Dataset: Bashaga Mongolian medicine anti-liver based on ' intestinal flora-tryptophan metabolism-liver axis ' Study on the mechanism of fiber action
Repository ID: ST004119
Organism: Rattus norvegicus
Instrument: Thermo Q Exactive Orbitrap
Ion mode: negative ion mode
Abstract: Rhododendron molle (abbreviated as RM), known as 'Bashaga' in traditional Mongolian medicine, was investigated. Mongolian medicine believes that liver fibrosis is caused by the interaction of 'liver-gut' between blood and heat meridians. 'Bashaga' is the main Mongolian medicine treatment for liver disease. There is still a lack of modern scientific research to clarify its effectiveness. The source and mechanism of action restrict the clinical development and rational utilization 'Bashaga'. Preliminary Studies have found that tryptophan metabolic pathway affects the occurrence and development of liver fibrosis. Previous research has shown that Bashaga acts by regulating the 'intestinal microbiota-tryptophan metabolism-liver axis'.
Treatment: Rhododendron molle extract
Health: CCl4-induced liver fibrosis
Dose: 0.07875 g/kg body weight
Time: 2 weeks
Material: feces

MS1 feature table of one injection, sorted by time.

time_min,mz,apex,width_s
7.03,501.3222,3.5e5,11
7.03,245.8944,3.5e5,17
7.03,473.3634,3.3e5,7
7.03,249.1493,3.1e5,7
7.03,225.9260,2.6e5,84
7.03,517.3166,2.1e5,13
7.03,604.1943,2.0e5,7
7.03,323.2227,1.9e5,7
7.03,103.9188,1.3e5,71
7.03,723.3801,1.0e5,13
7.03,125.8719,9.4e4,15
7.03,120.8976,9.1e4,17
7.03,215.8798,8.6e4,19
7.03,343.2490,6.2e4,9
7.03,247.8920,6.0e4,13
7.03,614.3297,5.9e4,9
7.03,443.2798,5.6e4,11
7.03,178.8331,5.5e4,11
7.03,188.9323,5.4e4,11
7.03,383.2413,5.3e4,9
7.03,206.9720,5.1e4,15
7.03,178.9149,4.9e4,32
7.03,324.8459,4.6e4,13
7.03,496.3132,4.4e4,26
7.03,635.4155,4.3e4,26
7.03,493.2624,4.3e4,15
7.03,159.8857,3.5e4,26
7.03,125.8978,3.2e4,9
7.07,316.2572,2.2e5,13
7.07,180.9180,1.5e5,60
7.07,549.3443,1.2e5,11
7.07,205.8390,1.0e5,20
7.07,218.8758,4.3e4,17
7.07,258.9158,3.9e4,17
7.07,175.9678,3.2e4,13
7.07,175.8273,2.8e4,30
7.11,588.3301,1.7e5,11
7.11,333.2069,6.8e4,9
7.11,153.8674,5.8e4,17
7.11,100.9322,5.5e4,39
7.11,480.3408,4.7e4,15
7.11,259.9336,4.5e4,9
7.11,623.4519,3.3e4,15
7.11,762.5323,2.9e4,13
7.14,347.2225,2.3e5,13
7.14,469.2957,1.7e5,7
7.14,451.3062,6.4e4,22
7.14,326.1874,3.1e4,17
7.18,503.3379,3.3e5,13
7.18,455.3164,2.8e5,11
7.18,643.3231,2.7e5,13
7.18,495.3324,1.8e5,39
7.18,557.3143,1.5e5,13
7.21,521.3256,1.7e5,47
7.21,616.3032,1.3e5,10
7.21,170.8699,7.6e4,58
7.25,136.8620,4.2e5,50
7.25,245.1905,4.2e5,6
7.25,489.2154,4.1e5,10
7.25,497.2940,4.1e5,45
7.25,615.3891,3.9e5,8
7.25,460.0825,3.9e5,8
7.25,532.2128,3.9e5,10
7.25,311.1685,2.3e5,21
7.25,160.0240,2.1e5,17
7.25,462.2674,1.7e5,10
7.25,499.3092,1.6e5,30
7.25,539.2162,1.5e5,15
7.25,494.3576,1.4e5,15
7.25,825.4653,1.4e5,15
7.25,781.4407,1.3e5,10
7.25,478.3614,1.3e5,21
7.25,178.8419,1.2e5,12
7.25,467.3008,1.1e5,17
7.28,508.1998,5.2e5,10
7.28,509.2888,5.2e5,10
7.28,135.9697,4.6e5,15
7.28,875.6037,3.7e5,6
7.28,474.2076,3.7e5,8
7.28,433.0629,3.2e5,10
7.28,544.2502,3.2e5,10
7.28,459.3477,2.9e5,6
7.28,505.2647,2.8e5,10
7.28,391.2156,1.3e5,15
7.28,509.3094,9.1e4,19
7.28,453.3216,8.4e4,43
7.28,329.0278,8.3e4,26
7.32,835.4797,5.4e5,6
7.32,483.3116,5.4e5,11
7.32,516.1500,4.8e5,15
7.32,552.1264,4.3e5,15
7.32,554.1237,4.2e5,15
7.32,518.1460,3.6e5,15
7.32,432.0559,3.1e5,15
7.32,434.0527,2.2e5,15
7.32,277.1806,2.0e5,6
7.32,576.1879,2.0e5,12
7.32,531.2035,8.8e4,19
7.35,514.1346,3.8e5,9
7.35,550.1112,3.4e5,6
7.35,552.1082,3.2e5,6
7.35,553.2837,2.9e5,9
7.35,607.3299,2.2e5,11
7.35,551.3045,2.1e5,19
7.35,191.8542,1.8e5,37
7.35,516.1311,1.5e5,9
7.35,229.1805,9.6e4,13
7.35,479.3014,8.8e4,6
7.39,199.8492,3.0e5,37
7.39,479.3741,2.3e5,30
7.39,542.3690,2.2e5,17
7.39,139.8716,1.2e5,35
7.39,212.8840,1.2e5,35
7.39,448.3149,1.0e5,24
7.39,171.8333,9.1e4,17
7.39,383.2416,5.2e4,11
7.42,225.9261,1.7e5,52
7.42,475.3433,1.5e5,41
7.42,533.3480,9.9e4,9
7.42,159.8777,9.0e4,28
7.42,178.9769,3.9e4,46
7.46,443.3488,2.3e5,9
7.46,208.9358,1.3e5,52
7.46,171.0190,1.1e5,224
7.46,525.3206,8.0e4,22
7.46,613.3791,7.0e4,20
7.46,511.3634,6.9e4,9
7.46,356.0472,6.3e4,31
7.46,341.1956,4.7e4,30
7.50,309.2070,5.4e5,13
7.50,608.2079,4.7e5,7
7.50,504.3692,4.4e5,9
7.50,585.2738,3.3e5,9
7.50,574.2153,2.9e5,7
7.50,637.2267,2.6e5,7
7.50,581.1889,2.5e5,7
7.50,293.2486,2.5e5,11
7.50,555.2411,2.0e5,7
7.50,591.2913,1.7e5,9
7.50,487.3062,1.6e5,13
7.50,618.2361,1.5e5,7
7.50,463.3436,1.2e5,20
7.50,393.2661,1.1e5,11
7.50,643.1765,1.1e5,9
7.50,601.4684,1.1e5,9
7.50,608.2828,1.0e5,11
7.50,285.2071,6.6e4,11
7.50,519.3324,6.3e4,17
7.50,640.4500,5.9e4,15
7.50,433.2958,5.7e4,15
7.50,463.3067,5.6e4,24
7.50,565.3738,5.0e4,50
7.50,551.3949,2.8e4,13
7.53,145.8610,1.7e5,37
7.53,204.9564,1.2e5,33
7.53,224.8029,1.1e5,26
7.53,337.2385,1.0e5,11
7.53,552.3077,1.0e5,13
7.53,441.3010,7.8e4,17
7.53,239.1285,6.9e4,24
7.53,567.3898,6.8e4,24
7.53,455.2453,6.4e4,17
7.53,584.1907,6.2e4,15
7.53,423.2752,6.0e4,20
7.53,496.3358,5.6e4,17
7.53,262.7688,5.0e4,17
7.53,104.9266,4.9e4,50
7.53,497.3482,4.5e4,13
7.53,624.4553,4.3e4,13
7.57,186.8967,2.7e5,37
7.57,379.2853,2.7e5,9
7.57,170.8831,2.3e5,37
7.57,102.9474,2.0e5,100
7.57,224.9083,2.0e5,59
7.57,163.9278,1.3e5,76
7.57,149.9120,7.3e4,28
7.57,222.8736,7.3e4,46
7.57,120.8976,6.8e4,28
7.57,199.8861,6.3e4,17
7.57,224.8706,6.3e4,44
7.57,226.8008,5.5e4,46
7.57,161.8746,4.7e4,41
7.57,490.3615,4.6e4,15
7.57,431.2801,4.5e4,20
7.57,437.2689,4.1e4,11
7.57,796.5327,3.3e4,17
7.57,335.2228,3.2e4,26
7.57,226.8690,3.2e4,35
7.60,460.2841,4.7e5,9
7.60,195.9052,4.7e5,39
7.60,209.9484,3.1e5,65
7.60,207.9179,2.0e5,104
7.60,197.8890,1.7e5,59
7.60,503.3380,1.5e5,11
7.60,363.2212,1.3e5,13
7.60,320.8862,1.2e5,57
7.60,180.9180,1.0e5,39
7.60,213.9160,9.1e4,11
7.60,188.8938,8.1e4,15
7.60,259.8161,7.5e4,80
